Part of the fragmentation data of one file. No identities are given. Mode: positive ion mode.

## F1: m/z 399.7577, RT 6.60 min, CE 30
[399.7578,15];
[391.2451,8];
[390.7527,7];
[384.2604,6];
[367.2334,15];
[366.2499,8];
[354.7276,3];
[354.2260,10];
[342.2023,5];
[336.7276,12];
[336.2261,41];
[328.2140,8];
[327.7122,27];
[327.2207,10];
[324.1919,4];
[314.7039,3];
[306.1916,6];
[305.2185,9];
[288.1920,6];
[270.1809,3];
[269.1726,6];
[251.1733,9];
[245.1495,5];
[243.1616,6];
[242.1680,3];
[214.1551,19];
[197.1285,26];
[196.1445,27];
[184.1206,6];
[172.1158,4];
[172.0968,28];
[171.1128,63];
[155.0896,7];
[154.0862,100];
[153.1023,8];
[118.0862,6]

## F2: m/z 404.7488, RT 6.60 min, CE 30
[404.7486,30];
[396.7384,4];
[396.2383,12];
[395.7433,22];
[386.7380,4];
[375.2248,3];
[374.7240,18];
[374.2224,54];
[365.2165,3];
[319.2043,4];
[311.1921,10];
[310.6906,35];
[310.1986,2];
[289.1696,36];
[280.1642,4];
[254.1475,11];
[232.1655,9];
[216.1425,6];
[215.1390,68];
[214.1550,6];
[198.1318,3];
[197.1285,31];
[196.1445,3];
[173.1001,3];
[172.0968,41];
[171.1128,16];
[155.0896,8];
[154.0862,100];
[110.0965,3]

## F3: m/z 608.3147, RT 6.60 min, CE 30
[568.2730,3];
[493.2691,5];
[481.2397,9];
[453.2444,3];
[434.2249,6];
[408.1876,3];
[369.1601,4];
[368.1565,30];
[364.1175,3];
[350.1460,5];
[347.1926,3];
[327.1664,3];
[295.1038,2];
[267.1087,2];
[259.0748,4];
[258.1449,3];
[253.0853,4];
[251.1505,11];
[240.1344,15];
[231.0977,5];
[223.1556,6];
[218.1501,24];
[203.1028,11];
[201.1236,4];
[184.0736,2];
[156.0768,3];
[138.0663,3];
[130.1058,5];
[129.1025,100];
[110.0716,27];
[102.0553,5];
[86.0967,4];
[84.0811,16]

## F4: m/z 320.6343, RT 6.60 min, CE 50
[313.0819,7];
[311.0662,6];
[309.0867,3];
[308.0549,4];
[307.0714,2];
[299.1023,3];
[296.0557,5];
[295.0712,10];
[288.0866,4];
[274.9057,4];
[270.0759,2];
[257.0444,5];
[256.0603,4];
[249.0756,2];
[246.9108,3];
[246.0394,3];
[243.0289,4];
[242.0810,3];
[242.0446,4];
[229.0494,3];
[227.0450,4];
[216.9066,4];
[206.0781,3];
[202.0498,5];
[198.8959,3];
[188.0341,5];
[180.0623,4];
[179.0590,4];
[120.0806,2];
[87.0997,4];
[86.0964,100];
[84.9597,5];
[72.0808,52];
[70.0652,12];
[56.9648,7];
[55.0543,9]

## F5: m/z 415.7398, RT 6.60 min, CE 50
[397.2449,2];
[245.1498,3];
[227.1392,5];
[226.1553,2];
[214.1551,3];
[197.1285,18];
[196.1444,9];
[184.0969,4];
[172.0968,18];
[171.1127,13];
[155.0895,8];
[154.0862,100];
[153.1021,8];
[136.0756,2];
[126.0913,4];
[118.0862,5];
[110.0964,6];
[110.0600,3];
[100.0757,3];
[82.0651,3];
[70.0651,4]

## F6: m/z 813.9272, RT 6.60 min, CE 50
[313.1843,6];
[304.1748,11];
[296.1329,29];
[286.1489,8];
[278.1222,8];
[260.1000,9];
[254.1223,5];
[242.1472,12];
[225.0955,41];
[209.1005,24];
[208.0690,6];
[207.0848,6];
[197.1256,7];
[197.1003,8];
[185.1256,6];
[181.1055,10];
[180.1102,12];
[179.0897,7];
[176.1152,6];
[172.0687,36];
[157.1304,7];
[144.0736,30];
[129.0991,100];
[127.0471,18];
[121.0809,6];
[120.0776,92];
[112.0837,9];
[110.0681,59];
[101.0677,20];
[98.0204,5];
[87.0520,13];
[86.0931,25];
[85.0363,8];
[84.0775,80];
[84.0411,12];
[70.0618,14]

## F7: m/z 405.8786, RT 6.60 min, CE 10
[405.8784,100];
[400.2094,7];
[399.8749,12];
[394.2063,4];
[393.8714,8];
[392.7078,1];
[392.2068,6];
[391.7056,20];
[383.7027,1];
[383.2017,5];
[382.7003,13];
[378.7108,1];
[378.2098,7];
[377.7081,19];
[374.1965,2];
[373.6952,4];
[369.2029,1];
[368.7029,4];
[347.1926,4];
[335.6649,2];
[335.1636,5];
[326.6595,2];
[326.1583,5];
[325.1829,1];
[324.6818,3];
[321.1661,2];
[317.1531,2];
[285.1415,1];
[274.1580,11];
[218.1496,2];
[218.1175,2];
[178.2294,2];
[129.1019,2];
[90.0548,1];
[86.0966,16];
[74.0600,2]

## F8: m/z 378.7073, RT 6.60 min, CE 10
[378.7069,100];
[374.7055,3];
[374.4550,8];
[374.2044,12];
[84.0444,1]

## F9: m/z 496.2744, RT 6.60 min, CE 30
[496.2741,100];
[478.2631,3];
[376.1159,1];
[367.2348,1];
[342.2029,1];
[307.1740,6];
[289.1640,1];
[215.1390,2];
[214.1551,1];
[197.1284,3];
[196.1442,1];
[184.0732,5];
[172.0967,5];
[171.1127,1];
[155.0897,1];
[154.0862,9];
[104.1069,2]

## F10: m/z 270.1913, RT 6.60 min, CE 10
[270.1913,27];
[266.0369,5];
[251.2003,3];
[248.0257,4];
[247.9283,4];
[247.8705,4];
[247.0125,21];
[246.9801,5];
[240.1522,5];
[239.1488,100];
[229.0019,12];
[224.0261,3];
[135.0025,6];
[133.0856,4]

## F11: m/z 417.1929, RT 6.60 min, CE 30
[368.1563,19];
[350.1458,4];
[312.1549,5];
[271.1032,8];
[213.0870,15];
[156.0766,36];
[155.0813,17];
[132.0651,3];
[128.0896,3];
[127.0865,75];
[110.0712,14];
[86.0962,8];
[80.9476,3];
[72.0804,3];
[71.0683,3];
[70.0650,100]

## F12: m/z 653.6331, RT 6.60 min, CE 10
[654.1265,1];
[653.9672,95];
[653.7206,7];
[653.6320,100];
[653.5242,8];
[653.3258,5]

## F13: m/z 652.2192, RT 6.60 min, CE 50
[448.1811,4];
[423.1495,4];
[405.1380,15];
[368.0704,7];
[359.1325,8];
[334.1557,6];
[333.1533,100];
[317.1587,2];
[308.1221,17];
[307.1382,18];
[296.0852,12];
[290.1119,9];
[289.1273,13];
[279.0229,3];
[271.0539,13];
[270.0699,13];
[263.1196,3];
[262.1164,37];
[253.0434,25];
[236.0167,4];
[225.0480,3];
[209.0534,14];
[191.0427,6];
[190.0587,4];
[184.0734,3];
[181.0586,10];
[180.0268,3];
[164.9205,4];
[156.0269,20];
[155.0430,24];
[138.0163,3];
[110.0715,7];
[86.0966,3]

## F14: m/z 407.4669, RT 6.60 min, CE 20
[403.4616,3];
[403.2114,5];
[400.1938,6];
[399.2057,5];
[389.2074,3];
[372.1856,4];
[371.6846,14];
[371.2174,3];
[365.8269,4];
[357.6874,4];
[351.1929,8];
[336.1652,3];
[328.8406,3];
[323.1968,3];
[319.8430,2];
[319.1748,14];
[319.1392,5];
[314.1649,4];
[303.1768,10];
[266.1347,3];
[228.1332,3];
[220.9333,4];
[203.0805,9];
[183.1116,2];
[172.0703,6];
[147.0751,6];
[144.0753,3];
[130.0483,5];
[120.0793,5];
[101.0694,16];
[88.0378,7];
[87.0982,6];
[87.0537,33];
[86.0949,100];
[84.0428,27];
[70.0271,8]

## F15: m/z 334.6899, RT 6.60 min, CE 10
[334.6898,100];
[326.1861,1];
[325.6844,2];
[311.6870,2];
[292.9259,1];
[290.1659,3];
[276.1685,7];
[203.1386,1];
[149.0229,1];
[90.0546,25];
[86.0960,1]

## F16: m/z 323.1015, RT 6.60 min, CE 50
[251.8882,4];
[251.0799,9];
[233.0693,10];
[226.8933,14];
[208.8827,8];
[207.0536,54];
[205.0379,4];
[192.9102,5];
[192.0802,27];
[189.0428,18];
[186.8553,4];
[185.0955,6];
[181.0378,28];
[180.8875,7];
[179.9864,5];
[176.9377,9];
[163.0272,100];
[161.0115,8];
[145.0165,9];
[137.0113,33];
[134.0954,5];
[131.9732,4];
[120.9799,10];
[119.0007,43];
[113.9625,4];
[110.0701,5];
[102.9693,15];
[100.9900,10];
[90.9465,4];
[84.9587,52];
[80.9466,5];
[74.9299,11];
[70.0640,6];
[56.9637,62];
[55.9332,8];
[55.0529,4]

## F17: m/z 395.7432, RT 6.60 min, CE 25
[395.7434,100];
[387.2394,1];
[386.7380,1];
[385.7552,1];
[365.7184,1];
[365.2166,2];
[301.2035,1];
[300.7025,1];
[300.2011,1];
[298.8763,1];
[215.1390,2];
[214.1549,2];
[197.1286,1];
[173.1001,1];
[172.0968,3];
[171.1127,1];
[155.0896,1];
[154.0861,3]

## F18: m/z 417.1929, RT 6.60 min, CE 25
[411.8362,3];
[394.8330,3];
[393.7827,3];
[389.9568,2];
[388.6813,3];
[376.8216,5];
[375.8521,3];
[370.8127,3];
[369.1584,8];
[368.1563,42];
[366.8380,7];
[354.8355,4];
[353.8049,11];
[350.1458,7];
[348.8259,3];
[344.7879,6];
[343.8216,5];
[340.1555,3];
[336.8027,4];
[325.8106,6];
[312.1552,7];
[282.8832,8];
[271.1035,4];
[213.0867,9];
[178.2285,4];
[156.0768,28];
[155.0815,38];
[128.0900,6];
[127.0866,100];
[110.0714,8];
[86.0963,5];
[84.9595,4];
[83.0214,5];
[71.0683,3];
[70.0652,55];
[60.0443,5]

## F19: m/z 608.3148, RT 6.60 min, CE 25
[608.3142,55];
[599.8099,2];
[599.3086,3];
[568.2724,4];
[547.3082,3];
[494.2726,2];
[493.7705,12];
[493.2690,26];
[482.2448,2];
[481.2406,18];
[453.2464,4];
[434.2241,12];
[382.1278,4];
[369.1596,5];
[368.1566,40];
[350.1464,3];
[347.1934,5];
[345.1772,4];
[327.1658,2];
[259.0741,2];
[258.1446,4];
[253.0853,4];
[251.1508,8];
[240.1345,14];
[231.0978,12];
[218.1501,30];
[203.1030,11];
[184.0733,3];
[138.0663,3];
[130.1055,4];
[129.1025,100];
[110.0716,17];
[102.0551,3];
[86.0964,2];
[84.0811,7]

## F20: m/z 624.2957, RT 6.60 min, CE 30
[624.2957,100];
[526.2292,6];
[525.2277,50];
[311.1325,20];
[212.0636,2];
[184.0727,2];
[161.0177,2];
[110.0709,2];
[80.9476,2]

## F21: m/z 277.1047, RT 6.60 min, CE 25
[277.1049,100];
[259.2052,6];
[259.1148,10];
[253.8809,21];
[235.8705,11];
[235.1690,14];
[233.0695,31];
[231.1128,14];
[213.9226,11];
[207.0539,12];
[204.9330,8];
[191.8800,10];
[189.0435,18];
[186.9228,8];
[173.8695,9];
[164.9203,6];
[163.0276,16];
[149.1322,7];
[147.1169,6];
[145.0170,5];
[135.1166,10];
[133.1010,7];
[128.0706,36];
[121.1010,10];
[120.0808,5];
[119.0855,9];
[115.9638,8];
[109.1011,7];
[107.0855,8];
[105.0699,5];
[95.0853,8];
[93.0696,8];
[91.0540,6];
[81.0696,9];
[71.0854,5];
[57.0697,5]

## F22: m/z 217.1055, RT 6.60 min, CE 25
[208.0202,7];
[208.0077,6];
[194.9764,20];
[176.9767,14];
[166.9919,14];
[153.9597,7];
[153.9410,6];
[148.9806,4];
[137.9907,3];
[135.9484,7];
[132.9850,20];
[128.9536,5];
[114.9686,100];
[104.9892,5];
[96.9627,4];
[84.9612,4];
[55.9352,6]

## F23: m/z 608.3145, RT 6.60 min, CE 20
[608.3142,100];
[599.3100,2];
[568.2721,2];
[493.7706,5];
[493.2692,10];
[482.2410,1];
[481.2401,6];
[453.2458,2];
[434.2255,4];
[382.1291,1];
[368.1564,10];
[347.1927,1];
[240.1343,2];
[231.0974,5];
[218.1501,6];
[203.1028,2];
[129.1025,19];
[110.0715,2]

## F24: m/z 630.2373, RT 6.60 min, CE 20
[499.1869,5];
[498.1829,31];
[480.1725,14];
[470.1907,2];
[462.1834,14];
[444.1729,7];
[383.1572,11];
[364.1168,8];
[363.1144,100];
[346.0878,18];
[345.1041,38];
[337.1506,15];
[330.1290,28];
[328.0780,7];
[327.0936,9];
[312.1193,10];
[268.1290,26];
[264.2686,25];
[262.2529,8];
[248.0876,15];
[240.1344,39];
[231.0609,42];
[203.0663,35];
[185.0559,8];
[133.0608,34];
[72.0808,18]

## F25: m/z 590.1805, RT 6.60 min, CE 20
[590.1798,100];
[445.1060,4];
[415.1515,1];
[414.1479,12];
[269.0742,2];
[172.0966,1]

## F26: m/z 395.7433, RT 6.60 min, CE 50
[384.2597,2];
[215.1391,6];
[214.1549,15];
[198.1320,2];
[197.1284,20];
[196.1444,17];
[172.0969,9];
[171.1128,14];
[155.0894,10];
[154.0861,100];
[153.1022,37];
[126.0914,4];
[110.0965,6];
[110.0601,3];
[82.0652,3]

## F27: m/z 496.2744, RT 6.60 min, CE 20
[496.2741,100];
[215.1390,2];
[184.0734,1];
[172.0969,3];
[154.0861,1];
[104.1068,1]

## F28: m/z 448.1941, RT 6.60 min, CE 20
[448.1935,100];
[407.3265,1];
[406.1710,2];
[360.9067,1];
[302.1245,1];
[301.1402,2];
[259.1186,1];
[164.9196,1];
[110.0703,1];
[85.1002,2];
[71.0846,1];
[57.0690,1]

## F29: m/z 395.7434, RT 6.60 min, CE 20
[395.7434,100];
[386.7372,1];
[386.2564,1];
[385.7554,2];
[364.2342,1];
[347.2350,1];
[341.2305,1];
[300.7030,1];
[215.1389,1];
[172.0969,2];
[171.1126,1];
[154.0863,1]

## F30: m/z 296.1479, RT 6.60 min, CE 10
[296.1479,100];
[287.1422,5];
[279.2318,1];
[277.2166,1];
[273.1452,1];
[263.1026,5];
[250.9386,1];
[239.1361,1];
[236.1113,2];
[235.1077,24];
[232.9283,1];
[217.0971,1];
[210.1055,1];
[174.0955,1];
[173.0920,16];
[120.0806,2];
[74.0235,1];
[70.0650,3];
[70.0286,12]

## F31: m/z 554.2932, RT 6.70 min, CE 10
[554.2930,100];
[237.1344,1];
[164.0917,1];
[146.0811,1]

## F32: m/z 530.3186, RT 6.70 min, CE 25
[530.3183,100];
[514.2957,1];
[513.2907,5];
[512.3078,5];
[402.2707,1];
[360.2314,1];
[359.2283,16];
[343.2050,3];
[342.2018,33];
[341.2181,1];
[324.1913,1];
[232.1648,1];
[215.1381,1];
[189.1226,1];
[172.0960,6];
[171.1120,2];
[154.0853,4]

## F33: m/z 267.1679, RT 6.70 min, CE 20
[267.1679,100];
[249.1848,1];
[245.0110,1];
[244.9642,3];
[244.9013,4];
[244.8856,1];
[243.9796,1];
[243.9662,2];
[243.9358,1];
[238.9166,7];
[226.9540,2];
[226.8905,3];
[221.9140,5];
[221.0331,3];
[220.9059,22];
[203.9029,5];
[203.0225,4];
[202.8954,4];
[199.9765,1];
[193.9182,1];
[175.9077,1];
[154.0836,23];
[136.0614,1];
[131.9740,1];
[120.0804,2];
[113.9634,2];
[109.1008,1];
[95.0853,2];
[89.0594,1];
[84.9593,1];
[83.0851,1];
[81.0695,1];
[80.9475,1];
[73.0280,1];
[71.0851,1];
[57.0695,1]

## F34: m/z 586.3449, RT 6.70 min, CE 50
[214.1551,2];
[197.1284,11];
[196.1444,8];
[172.0968,27];
[171.1128,15];
[155.0895,5];
[154.0862,100];
[153.1022,8];
[136.0757,2];
[126.0913,4];
[110.0965,4];
[110.0601,3];
[82.0652,3]

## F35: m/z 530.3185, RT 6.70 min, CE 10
[530.3184,100]

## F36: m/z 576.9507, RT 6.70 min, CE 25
[576.9498,100];
[572.2761,2];
[571.9437,6];
[571.6097,13];
[571.2766,17];
[570.9464,8];
[565.9365,3];
[565.6048,5];
[565.2710,4];
[559.9298,2];
[542.9312,3];
[542.5973,7];
[542.2633,8];
[539.6018,1];
[539.2689,3];
[538.9346,3];
[533.2649,1];
[506.9144,3];
[506.5804,15];
[506.2466,37];
[505.9123,47];
[500.5772,3];
[500.2431,6];
[499.9092,8];
[438.2090,2];
[351.1773,8];
[333.1663,5];
[225.0970,2];
[214.1179,4];
[187.1263,1];
[186.1229,17];
[173.0909,1];
[169.0959,1];
[110.0702,8];
[72.0795,2]

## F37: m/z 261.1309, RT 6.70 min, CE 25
[261.1308,100]

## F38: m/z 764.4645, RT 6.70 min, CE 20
[764.4639,100]

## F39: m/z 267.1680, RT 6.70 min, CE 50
[210.9216,70];
[203.9382,11];
[192.9110,42];
[190.9532,6];
[174.9003,7];
[166.8663,26];
[165.9234,9];
[159.0327,15];
[136.0614,6];
[134.9962,11];
[131.9739,8];
[120.9806,14];
[120.0804,9];
[116.9856,11];
[113.9635,9];
[108.9580,7];
[105.0695,9];
[102.9700,21];
[98.9749,9];
[95.0851,11];
[93.0695,7];
[91.0539,9];
[90.9474,11];
[84.9594,64];
[84.0805,8];
[81.0696,15];
[79.0539,10];
[72.9368,8];
[70.0649,10];
[69.0696,11];
[67.0540,16];
[57.0696,13];
[56.9645,100];
[55.9341,22];
[55.0540,19];
[51.9395,7]

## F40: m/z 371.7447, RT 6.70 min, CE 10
[371.7447,100];
[363.2416,1];
[363.2315,1];
[362.7396,6];
[341.7202,1];
[341.2183,2];
[172.0967,1]

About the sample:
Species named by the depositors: Homo sapiens
Title: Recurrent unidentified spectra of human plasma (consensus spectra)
